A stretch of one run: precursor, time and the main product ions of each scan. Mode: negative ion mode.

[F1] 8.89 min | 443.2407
365.1641 | 100.0
426.1307 | 43.5

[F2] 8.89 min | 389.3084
329.2848 | 100.0

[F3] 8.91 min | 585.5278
255.2330 | 100.0
256.2367 | 17.9

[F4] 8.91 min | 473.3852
473.3862 | 100.0
473.3619 | 21.5

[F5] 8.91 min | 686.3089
641.5711 | 100.0

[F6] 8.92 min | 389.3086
329.2923 | 100.0

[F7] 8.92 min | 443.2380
365.1675 | 100.0

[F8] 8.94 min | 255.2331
255.2331 | 100.0

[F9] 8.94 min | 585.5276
255.2329 | 100.0
256.2358 | 13.0

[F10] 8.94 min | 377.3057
377.3062 | 100.0
358.8431 | 21.5
334.3182 | 19.4

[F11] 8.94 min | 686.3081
641.5707 | 100.0
625.4191 | 28.8

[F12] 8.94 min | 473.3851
473.3851 | 100.0
219.0881 | 10.7

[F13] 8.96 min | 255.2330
255.2329 | 100.0
237.2178 | 0.6

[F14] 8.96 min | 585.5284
255.2329 | 100.0
256.2366 | 18.1

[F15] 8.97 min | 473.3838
473.3856 | 100.0
219.0869 | 18.2
359.2892 | 10.4

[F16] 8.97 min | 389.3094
329.2828 | 100.0

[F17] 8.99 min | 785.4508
785.4514 | 100.0
291.1935 | 3.4

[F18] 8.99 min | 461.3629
461.3600 | 100.0
131.0183 | 10.8

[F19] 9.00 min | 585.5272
255.2330 | 100.0
256.2370 | 16.4

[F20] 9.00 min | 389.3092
221.1567 | 100.0

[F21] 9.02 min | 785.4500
785.4518 | 100.0
785.4886 | 9.9
785.6648 | 4.7

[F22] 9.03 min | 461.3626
461.3648 | 100.0

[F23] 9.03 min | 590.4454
590.4465 | 100.0
119.0346 | 15.3
112.9852 | 9.1
126.9054 | 8.8

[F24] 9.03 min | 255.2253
253.2183 | 100.0

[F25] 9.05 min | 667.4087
667.4094 | 100.0
179.0554 | 13.7
180.0581 | 8.6

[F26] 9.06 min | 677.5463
126.9044 | 100.0

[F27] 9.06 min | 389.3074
329.2853 | 100.0

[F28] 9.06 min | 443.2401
365.1626 | 100.0
364.1868 | 60.5
429.2724 | 52.1

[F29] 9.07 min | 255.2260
154.9477 | 100.0
238.9816 | 100.0

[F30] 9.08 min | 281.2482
281.2484 | 100.0
129.5544 | 2.6

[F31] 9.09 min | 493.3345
493.3347 | 100.0
363.1836 | 7.0
393.1068 | 4.8
255.2344 | 3.5

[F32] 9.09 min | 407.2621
389.2551 | 100.0
390.2563 | 34.8
407.2659 | 29.0

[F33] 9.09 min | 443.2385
112.9859 | 100.0
281.2454 | 78.2

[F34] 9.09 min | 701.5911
641.5714 | 100.0
642.5712 | 40.9
312.2924 | 37.0
643.5739 | 9.4
126.9046 | 8.2
313.2941 | 7.7
325.0059 | 6.8
207.0303 | 6.1
227.1974 | 5.5

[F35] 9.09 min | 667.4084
667.4114 | 100.0
619.4843 | 43.5
626.5614 | 39.1
149.0432 | 32.2

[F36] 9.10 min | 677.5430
126.9035 | 100.0

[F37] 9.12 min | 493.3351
493.3361 | 100.0
363.1864 | 13.3
433.2630 | 11.0
255.2265 | 8.4

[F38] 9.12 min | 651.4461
179.0562 | 100.0
651.4435 | 70.9
119.0357 | 51.0
149.0465 | 47.5
176.9924 | 37.3
161.0429 | 29.6
281.2498 | 25.5
131.0353 | 23.5
283.2616 | 20.9

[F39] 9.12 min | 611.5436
281.2484 | 100.0
282.2515 | 17.3

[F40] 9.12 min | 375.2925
281.2511 | 100.0

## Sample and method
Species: Asparagopsis taxiformis
Mass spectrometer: Bruker timsTOF
Time: Summer
Sampling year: 2021
Material: gametophyte thalli
Sample: site: Shikmona; fractiontype: I'; temp: 29
Data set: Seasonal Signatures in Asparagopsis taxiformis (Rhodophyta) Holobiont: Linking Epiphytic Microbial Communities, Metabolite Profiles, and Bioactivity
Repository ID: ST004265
